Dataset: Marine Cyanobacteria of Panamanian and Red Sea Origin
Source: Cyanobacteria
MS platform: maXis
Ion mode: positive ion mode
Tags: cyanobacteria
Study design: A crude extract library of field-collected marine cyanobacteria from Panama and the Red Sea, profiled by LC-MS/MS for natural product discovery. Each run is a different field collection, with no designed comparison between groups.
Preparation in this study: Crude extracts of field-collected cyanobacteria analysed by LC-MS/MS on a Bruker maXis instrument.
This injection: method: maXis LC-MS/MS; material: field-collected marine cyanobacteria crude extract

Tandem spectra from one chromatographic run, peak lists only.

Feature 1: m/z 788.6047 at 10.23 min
112.115 4
133.088 10
141.046 4
155.182 3
177.108 8
184.074 5
265.165 3
268.214 5
347.220 5
353.214 3
379.211 5
390.097 5
403.314 3
405.239 7
431.291 3
441.270 3
463.277 5
516.351 7
539.274 4
651.443 3
771.588 12
772.600 5
773.596 3
784.707 4
786.591 8
788.607 100

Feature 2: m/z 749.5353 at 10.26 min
116.049 1
117.069 2
119.084 2
134.945 2
165.130 1
177.109 2
259.191 1
313.193 2
367.185 2
375.338 1
459.200 2
735.333 2
745.589 2
746.599 1
747.366 1
747.464 2
747.609 3
749.537 100

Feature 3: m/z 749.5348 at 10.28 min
121.098 1
164.162 1
177.119 1
185.140 1
216.985 1
319.144 1
466.314 1
493.249 1
611.268 1
631.340 1
719.711 1
728.558 1
729.548 1
730.569 1
742.671 1
745.484 1
745.590 1
746.585 1
747.363 1
747.524 1
747.593 1
749.540 100

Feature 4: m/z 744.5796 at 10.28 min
117.082 5
133.085 11
177.115 3
261.134 5
278.158 5
288.262 5
377.216 6
413.255 4
546.469 3
589.892 5
631.332 6
679.862 5
727.551 16
728.562 7
729.407 3
741.351 3
741.585 7
742.215 3
742.483 5
742.563 3
744.584 100

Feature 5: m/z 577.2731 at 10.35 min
116.051 5
119.085 6
121.062 7
155.117 7
229.157 8
271.206 8
297.235 7
313.234 7
351.112 5
355.186 5
374.207 9
469.246 5
509.779 7
518.242 8
521.203 6
522.217 5
556.472 5
574.395 10
575.378 8
575.512 5
577.277 100

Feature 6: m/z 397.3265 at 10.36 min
55.029 8
107.084 6
116.052 7
135.080 5
172.110 11
206.052 8
339.354 8
395.169 5
395.284 9
397.329 100

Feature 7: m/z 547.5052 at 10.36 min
121.064 27
124.936 14
125.000 22
144.094 13
156.963 14
165.088 16
284.289 15
307.095 100
308.097 27
331.221 14
419.214 17
420.204 15
433.233 74
434.179 21
434.238 26
462.235 16
477.262 14
487.220 17
488.219 22
502.238 14
503.238 26
519.249 20
529.499 21
530.512 16
545.296 98
545.360 23
545.446 15
547.505 19

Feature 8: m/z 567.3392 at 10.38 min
95.083 6
121.101 7
135.116 6
139.111 7
149.134 6
167.140 9
177.162 5
185.156 6
191.179 6
213.185 5
247.240 18
248.246 6
265.253 100
266.258 20
283.264 65
284.294 47
285.297 10
375.250 17
376.254 8
455.216 20
456.224 7
529.495 17
530.501 8
547.506 23
548.508 10
564.262 5
565.279 5
567.340 50

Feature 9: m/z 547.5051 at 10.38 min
121.064 63
124.937 20
147.077 20
165.093 25
171.130 15
173.131 18
247.205 21
307.090 100
308.097 16
419.216 17
433.173 16
433.232 95
434.241 34
475.252 25
486.205 19
487.206 17
488.221 16
489.225 17
501.223 38
502.245 22
519.233 22
520.244 24
528.402 16
529.496 32
530.497 25
533.280 16
545.298 64
545.340 45

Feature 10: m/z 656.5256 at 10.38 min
109.102 7
133.088 9
157.097 10
161.093 9
177.109 8
182.103 7
215.138 10
223.154 7
253.152 8
263.174 7
341.219 8
363.237 8
371.225 7
372.249 10
463.304 15
463.356 7
471.291 8
537.228 25
543.262 12
562.255 9
565.242 7
578.269 10
639.501 22
640.505 10
653.298 10
653.462 12
653.586 10
656.525 100

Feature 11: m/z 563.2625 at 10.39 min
107.085 13
109.100 7
115.076 6
123.114 8
135.117 10
149.131 9
163.146 7
167.140 7
181.156 8
213.183 7
247.240 18
265.252 100
266.254 14
283.263 61
284.296 27
375.253 20
455.216 10
474.238 8
487.251 18
489.236 7
529.496 14
530.494 9
532.243 13
533.252 10
547.507 16
548.513 6
561.299 6
563.263 49

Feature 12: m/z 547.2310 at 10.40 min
119.082 6
121.064 11
125.000 7
132.091 6
149.134 9
256.103 7
307.093 14
308.098 10
419.217 7
433.234 32
434.232 10
437.251 6
447.249 9
460.223 8
475.237 11
487.212 17
488.205 7
488.238 10
489.228 6
501.227 7
502.236 6
505.369 6
519.244 7
521.232 7
534.237 7
545.303 9
545.350 7
547.232 100

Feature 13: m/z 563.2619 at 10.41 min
67.055 5
97.101 9
146.084 5
200.776 6
247.244 8
256.142 7
265.253 6
266.259 7
283.261 10
284.294 100
285.299 8
375.250 14
421.333 6
455.219 16
461.231 7
473.233 9
487.246 10
517.305 6
529.501 5
530.504 7
532.242 17
533.237 9
536.271 5
547.502 11
560.377 6
561.340 7
561.376 8
563.265 35

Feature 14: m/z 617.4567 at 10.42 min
187.157 3
217.090 3
255.242 2
284.289 4
372.234 2
555.403 2
584.306 3
601.411 2
614.327 2
614.456 2
614.550 2
615.099 3
615.399 2
617.458 100

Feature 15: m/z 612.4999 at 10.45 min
116.055 9
133.088 13
173.128 7
177.110 8
178.118 7
201.171 9
216.983 7
221.134 6
234.155 9
235.162 7
284.292 13
306.146 7
357.331 6
379.265 14
419.275 34
420.276 12
499.238 16
500.236 6
592.403 7
595.476 62
596.482 11
597.487 7
609.373 9
610.348 11
612.501 100

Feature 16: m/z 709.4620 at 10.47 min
267.103 3
353.297 3
375.344 4
381.302 2
387.258 3
459.290 2
493.259 3
519.247 3
705.515 20
706.409 3
706.511 12
707.514 7
709.462 100

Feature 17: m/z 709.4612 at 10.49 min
151.113 2
304.270 3
308.295 2
339.188 1
381.296 2
390.329 2
397.307 3
397.755 2
431.401 2
521.321 3
667.433 1
668.414 2
705.507 2
705.584 1
706.440 2
706.514 2
707.461 2
707.506 4
709.464 100

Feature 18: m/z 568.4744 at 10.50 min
109.035 15
133.082 19
145.098 16
196.114 16
217.092 11
221.136 13
313.273 21
327.204 23
357.349 15
375.256 35
376.268 14
377.260 11
420.230 13
455.218 59
456.217 20
491.463 12
521.248 22
522.262 13
523.244 10
551.450 95
552.449 20
565.501 12
566.250 10
566.910 10
568.473 100

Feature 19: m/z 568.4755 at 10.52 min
118.087 14
133.086 46
177.110 12
204.076 15
283.174 10
313.270 38
327.200 22
328.214 19
357.186 13
357.336 9
375.249 48
377.275 14
455.215 51
455.299 11
456.223 12
507.454 13
551.453 100
552.453 63
553.456 13
553.519 10
565.249 11
565.897 14
566.246 15
566.328 11
568.481 87

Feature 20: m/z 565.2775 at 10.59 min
133.084 7
210.129 5
221.140 4
313.280 6
327.207 6
357.342 7
375.251 5
376.253 6
389.238 5
407.214 8
408.224 5
455.213 9
463.218 5
476.979 5
477.256 5
487.245 5
504.262 5
515.244 8
519.251 7
534.239 6
536.242 6
537.277 6
538.281 5
547.281 6
551.452 23
552.456 8
563.244 6
565.281 100

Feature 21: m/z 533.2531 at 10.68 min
109.103 5
210.120 6
244.152 6
431.223 5
432.197 6
433.245 5
435.249 7
445.217 8
446.201 5
447.256 7
449.262 5
459.210 8
461.273 15
462.246 4
474.243 7
475.241 4
477.250 4
504.215 8
505.258 20
506.265 13
507.268 7
512.887 6
516.225 6
518.214 5
530.409 11
531.355 4
533.253 100

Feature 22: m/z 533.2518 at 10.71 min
235.119 2
281.317 3
421.190 2
431.195 3
432.185 3
435.248 4
445.204 3
446.203 2
446.245 4
450.234 2
460.226 6
461.224 4
461.272 10
462.272 2
473.233 3
475.248 4
489.271 2
490.233 3
504.226 4
505.217 3
505.257 15
505.357 2
506.261 6
518.238 5
519.219 2
530.413 2
531.348 2
533.253 100

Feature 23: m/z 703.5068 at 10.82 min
123.116 12
137.133 13
143.043 9
161.092 22
171.042 9
189.045 10
252.233 38
253.232 18
254.245 13
270.237 14
280.224 23
288.252 13
298.236 46
314.265 9
316.247 42
413.264 13
467.346 10
552.462 10
553.464 10
570.473 100
571.481 57
572.473 14
666.255 10
667.490 14
701.228 14
701.475 10
701.536 10
703.508 45

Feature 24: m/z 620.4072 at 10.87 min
95.048 6
127.147 5
133.089 5
144.079 11
149.139 6
177.918 7
222.187 5
229.144 6
235.119 4
243.146 7
265.162 5
283.208 6
323.178 6
362.348 5
383.152 4
398.381 8
472.484 6
494.333 7
599.455 6
609.419 5
617.346 4
617.419 11
617.930 20
618.348 4
618.434 30
620.408 100

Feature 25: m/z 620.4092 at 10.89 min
123.068 3
133.087 3
144.073 3
186.078 2
204.083 4
259.238 2
336.257 2
397.379 3
398.387 4
463.145 6
464.149 3
473.301 2
491.138 4
493.132 4
557.421 2
558.379 3
559.292 3
592.210 5
593.205 3
594.210 3
595.240 3
609.414 3
609.914 4
617.407 5
617.933 8
618.430 9
618.503 4
620.410 100

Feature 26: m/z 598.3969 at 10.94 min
119.086 5
133.088 5
135.112 4
137.097 3
149.098 4
165.091 5
165.132 5
175.115 5
177.108 4
188.104 3
210.141 4
221.138 6
313.272 5
317.196 3
339.284 7
347.245 4
364.243 3
472.294 5
473.315 3
521.971 3
566.425 4
587.406 4
587.894 6
588.413 3
595.352 3
595.916 9
596.417 12
598.398 100

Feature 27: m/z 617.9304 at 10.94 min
138.056 14
186.083 15
204.090 12
218.155 16
222.098 16
253.289 13
364.200 14
463.129 26
463.173 16
464.147 14
465.145 14
465.265 14
483.280 12
491.144 14
493.148 17
513.378 16
565.225 12
566.231 11
587.435 15
602.470 18
603.401 20
606.942 13
609.413 23
609.921 41
610.433 16
615.446 46
616.421 29
617.931 100

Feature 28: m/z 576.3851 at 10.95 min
116.051 4
133.085 4
177.117 7
199.136 5
212.137 6
221.137 8
274.218 7
276.155 4
299.168 5
305.166 6
311.296 4
343.259 5
377.213 4
515.374 4
555.533 8
556.512 5
565.404 4
565.899 14
573.349 3
573.451 24
573.909 9
574.418 19
574.449 17
574.541 5
576.385 100

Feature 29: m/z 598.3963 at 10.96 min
117.095 1
133.087 5
147.113 2
148.111 2
151.111 2
165.088 2
166.090 2
172.120 2
183.119 3
188.106 2
202.135 2
225.168 2
243.148 2
263.063 2
265.164 2
276.152 4
313.272 2
339.287 2
340.291 2
567.970 2
573.405 2
577.526 2
587.408 3
587.903 2
588.414 2
595.924 7
596.419 12
598.397 100

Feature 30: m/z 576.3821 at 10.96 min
133.088 5
177.110 5
199.119 4
212.131 2
221.139 5
265.164 2
327.190 2
336.271 2
337.260 2
341.344 3
395.232 2
406.238 2
439.403 2
448.257 2
450.267 2
499.350 3
549.287 2
555.538 2
559.527 3
563.500 2
565.234 2
565.387 6
565.887 6
566.410 3
573.452 6
573.906 7
574.405 13
576.385 100

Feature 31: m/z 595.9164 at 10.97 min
125.135 11
133.084 17
144.073 12
145.100 14
147.116 11
155.094 11
210.120 12
221.142 15
228.133 11
254.148 13
265.161 18
313.271 22
314.276 15
331.218 11
339.287 11
353.025 12
424.310 11
461.256 26
578.518 12
583.589 11
584.919 21
587.405 13
587.902 47
588.406 13
589.406 19
593.357 11
593.937 30
595.922 100

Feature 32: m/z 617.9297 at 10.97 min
149.131 99
185.089 77
199.150 82
203.147 92
318.159 89
397.389 54
493.137 65
503.261 82
519.116 100
576.899 76
587.390 66
609.427 79
609.911 58
610.414 82
615.347 59
615.386 89
615.445 100
616.369 99
616.406 100

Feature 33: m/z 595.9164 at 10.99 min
137.097 17
147.117 19
165.091 32
177.113 23
219.131 11
259.144 12
308.290 11
313.275 15
314.277 14
333.194 16
339.286 12
340.292 14
341.343 14
365.239 13
377.242 11
461.271 16
462.778 10
543.623 10
565.392 11
575.708 11
587.410 29
587.913 31
593.210 12
593.273 19
593.383 13
593.459 11
594.373 39
595.918 100

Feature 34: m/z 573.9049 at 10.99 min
124.079 14
133.085 34
177.112 49
199.126 15
219.131 18
232.127 24
253.149 24
298.167 16
325.258 16
377.216 21
402.297 18
418.249 15
439.755 18
450.278 32
503.302 15
554.534 17
555.535 14
565.392 79
565.892 52
566.393 24
571.053 15
571.421 23
572.369 17
573.906 100

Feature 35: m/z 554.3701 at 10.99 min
157.087 3
166.058 3
166.087 4
177.112 5
188.109 3
221.044 6
243.151 5
254.143 5
258.132 3
298.178 4
306.689 3
333.186 3
380.777 4
384.235 6
386.421 3
428.260 4
533.283 5
540.396 4
543.376 7
543.880 10
551.346 6
551.415 4
551.483 5
551.530 3
551.891 12
552.398 8
552.515 6
554.369 100

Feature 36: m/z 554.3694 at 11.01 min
133.086 4
134.086 2
144.079 2
171.135 1
177.114 3
178.112 2
221.144 2
232.125 2
243.148 2
254.144 2
266.169 2
297.134 2
313.163 1
358.273 1
417.242 3
418.247 2
421.241 1
423.371 2
428.256 2
469.373 1
526.295 1
543.379 4
543.877 8
544.388 2
551.522 2
551.890 7
552.395 8
554.372 100

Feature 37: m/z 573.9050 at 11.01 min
133.085 13
144.075 11
265.165 7
276.157 11
313.285 9
315.282 10
320.178 7
332.236 6
336.257 10
342.718 7
377.208 6
380.286 9
421.234 6
439.251 17
468.852 6
531.290 7
543.383 6
554.526 18
557.427 6
565.392 34
565.459 6
565.895 35
566.398 14
571.415 18
571.503 6
573.904 100

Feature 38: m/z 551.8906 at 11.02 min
133.085 22
155.099 17
177.112 28
199.123 17
254.138 17
276.165 22
298.174 15
358.277 12
378.185 21
385.374 16
392.741 12
417.239 28
419.230 12
428.264 15
439.225 16
459.365 19
539.768 12
543.375 46
543.880 48
544.386 30
549.343 25
549.424 15
549.836 21
550.334 22
551.894 100

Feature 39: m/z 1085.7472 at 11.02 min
537.398 4
563.417 5
648.142 4
657.464 5
764.841 5
1080.785 3
1081.793 7
1083.773 5
1085.749 100

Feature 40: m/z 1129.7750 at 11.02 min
132.102 7
594.339 7
651.420 7
1124.832 4
1125.827 5
1126.660 11
1127.765 4
1129.774 100

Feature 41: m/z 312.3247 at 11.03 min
130.161 8
200.201 13
256.262 19
257.268 3
262.996 3
310.151 3
312.326 100

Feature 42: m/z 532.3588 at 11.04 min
133.086 4
155.098 2
177.112 7
177.134 2
195.032 3
197.224 4
199.124 4
221.137 6
232.130 6
243.155 2
287.175 2
309.197 3
337.254 5
373.712 2
376.235 2
380.795 2
395.231 3
396.241 3
406.245 3
521.369 4
521.876 6
521.918 2
522.361 2
529.354 2
529.420 2
529.884 4
530.381 8
532.359 100

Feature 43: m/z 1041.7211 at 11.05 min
313.275 3
1037.771 6
1038.768 3
1039.666 5
1041.726 100

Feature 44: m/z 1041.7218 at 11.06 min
281.218 2
563.421 2
1037.786 3
1038.515 2
1038.764 2
1039.552 3
1039.636 4
1041.728 100

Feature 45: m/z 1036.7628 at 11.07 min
116.056 9
133.085 37
177.111 25
183.073 15
201.134 12
221.140 9
341.247 12
341.342 9
563.189 9
1033.673 11
1034.687 9
1036.772 100

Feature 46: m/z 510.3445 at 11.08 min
133.087 6
146.091 3
155.099 9
177.113 12
199.126 7
211.247 3
221.140 9
243.150 5
254.144 3
287.181 3
300.173 3
309.692 3
341.348 6
373.214 7
373.710 4
380.285 3
384.233 8
384.732 5
397.233 3
415.256 3
441.266 4
459.272 3
492.441 3
499.354 7
499.857 7
507.869 6
508.370 4
510.347 100

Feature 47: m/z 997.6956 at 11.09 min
243.140 2
537.412 2
563.360 1
705.281 3
992.752 1
993.750 5
994.749 2
995.642 3
995.755 4
997.699 100

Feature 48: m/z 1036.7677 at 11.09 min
125.132 7
133.088 19
134.091 5
135.101 8
141.165 6
177.112 13
297.321 9
455.194 9
537.403 7
620.329 8
1031.625 12
1032.661 9
1033.643 6
1034.557 7
1034.732 10
1036.772 100

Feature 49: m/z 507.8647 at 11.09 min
117.089 21
133.086 22
164.106 18
166.094 16
177.113 49
199.126 26
221.139 26
243.153 52
254.144 20
292.222 17
305.163 17
311.289 22
333.184 16
341.340 29
373.212 71
373.716 37
380.283 20
382.226 17
384.237 22
459.291 16
475.859 17
499.355 100
499.855 39
500.367 17
503.295 24
505.441 19
505.813 23
507.861 63

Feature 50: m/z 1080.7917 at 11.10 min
99.110 40
117.091 35
133.086 60
161.118 40
997.717 72
1080.806 100

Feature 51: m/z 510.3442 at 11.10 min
102.066 1
131.073 1
133.086 6
134.087 1
144.077 1
155.098 2
177.112 4
188.103 2
199.124 3
221.139 5
243.150 2
265.168 2
281.232 1
341.340 2
373.214 5
374.211 1
384.230 2
481.262 1
482.263 1
499.354 7
499.852 7
500.860 1
507.333 2
507.370 1
507.869 5
508.358 3
510.345 100
